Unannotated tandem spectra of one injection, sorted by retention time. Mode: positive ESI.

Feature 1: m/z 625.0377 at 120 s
622.029 999
623.032 170
540.006 103
477.989 39
558.017 33
475.994 23
393.972 23

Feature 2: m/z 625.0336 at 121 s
622.029 999
623.032 180
540.006 118
477.990 43
558.017 37
475.994 25
393.971 22

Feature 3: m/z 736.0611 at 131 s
644.012 999
622.032 238
115.036 220
377.010 131
131.002 105
602.033 59
645.021 44

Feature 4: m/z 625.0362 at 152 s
622.029 999
623.031 176
540.006 115
477.990 43
558.017 36
475.993 24
393.971 23

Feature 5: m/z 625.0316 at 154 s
622.029 999
623.032 171
540.006 110
477.989 46
558.017 38
475.994 25
393.970 24
455.988 23

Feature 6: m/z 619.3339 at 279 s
540.007 999
477.990 335
558.018 280
393.971 219
475.994 192
455.987 160
415.974 116
331.953 110
413.977 110
541.007 73

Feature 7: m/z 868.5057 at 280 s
868.505 999

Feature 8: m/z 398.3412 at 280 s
398.341 999
329.084 96
245.567 36
145.048 34

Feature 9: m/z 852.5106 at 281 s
852.510 999
850.495 24

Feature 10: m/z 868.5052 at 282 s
868.507 999
644.009 29
866.482 26

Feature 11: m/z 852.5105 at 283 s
852.512 999
850.492 17

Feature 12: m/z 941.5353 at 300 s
292.130 999
941.535 912
421.174 783
136.075 463
181.098 340
441.307 279
169.134 265
882.997 263
275.104 225
615.876 218

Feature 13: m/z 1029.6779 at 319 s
699.436 999
387.207 753
369.195 603
700.438 391
375.211 276
388.211 160
370.200 143
701.444 108
389.213 25
353.232 23

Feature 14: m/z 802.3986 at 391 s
337.274 999
556.304 974
557.306 321
538.296 245
586.311 236
622.338 159
338.277 157
188.092 134
604.325 122
140.071 112

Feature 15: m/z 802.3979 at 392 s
556.302 999
337.274 836
557.307 383
538.292 226
640.346 223
338.278 168
140.070 158
220.037 146
188.090 145
368.161 114

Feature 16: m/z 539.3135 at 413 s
483.248 999
537.302 426
104.106 311
146.982 272
337.274 183
484.252 152
86.097 78
184.076 61
439.218 34
105.111 28

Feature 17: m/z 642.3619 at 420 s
339.290 999
188.093 320
558.317 268
340.291 187
540.307 149
559.318 105
152.070 100
140.069 86
541.310 79
606.341 64

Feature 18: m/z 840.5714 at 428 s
544.338 999
485.266 643
545.341 224
146.981 220
837.695 170
486.267 149
836.688 141
339.289 135
540.319 115
279.232 92

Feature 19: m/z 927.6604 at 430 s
335.191 999
353.200 597
317.178 492
595.403 390
336.192 199
354.203 136
613.419 131
341.209 116
318.185 112
631.429 105

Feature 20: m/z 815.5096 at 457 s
815.510 999
337.273 129
373.185 129
184.074 74
507.233 56
491.373 47
338.275 47
229.140 44
341.207 40
492.378 39

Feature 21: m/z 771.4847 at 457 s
771.486 999
184.071 29
123.043 21

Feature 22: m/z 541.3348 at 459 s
541.334 999
487.277 195
104.107 52
146.981 51
257.026 33
341.307 31
539.283 15
187.097 14
341.204 12
215.013 11

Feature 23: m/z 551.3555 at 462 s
551.354 999
184.073 116
298.357 27

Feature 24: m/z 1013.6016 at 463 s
1013.605 999
1011.571 46
515.283 39
1009.573 37

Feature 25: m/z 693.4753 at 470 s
693.478 999
184.074 168

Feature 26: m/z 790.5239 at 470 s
184.073 999
198.150 373
320.259 274
338.272 188
238.182 126
337.276 95
185.075 91
788.634 67
321.264 60
335.256 57

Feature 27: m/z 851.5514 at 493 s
851.550 999
521.320 55
184.072 45
848.528 38
849.524 31
571.318 18

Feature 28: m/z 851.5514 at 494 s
851.549 999
521.307 102
184.073 98
849.534 51

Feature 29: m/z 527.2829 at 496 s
527.284 999
313.273 719
439.265 230
485.273 215
314.277 171
215.015 123
440.276 85
184.073 64
95.086 57
283.265 55

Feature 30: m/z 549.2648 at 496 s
549.264 999
162.997 912
119.007 618
147.003 612
301.212 461
375.251 257
104.994 221
489.249 193
176.979 128
546.482 108

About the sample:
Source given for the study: food metagenome
Mass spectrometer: maXis
Study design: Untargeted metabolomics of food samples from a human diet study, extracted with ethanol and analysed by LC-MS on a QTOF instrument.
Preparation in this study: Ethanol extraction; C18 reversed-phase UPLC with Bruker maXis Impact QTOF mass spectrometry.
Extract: ethanol
Material: food
Method: C18 RP-UPLC, Bruker maXis Impact QTOF
Dataset: ONR - Human Diet - QTOF
Tags: food
Repository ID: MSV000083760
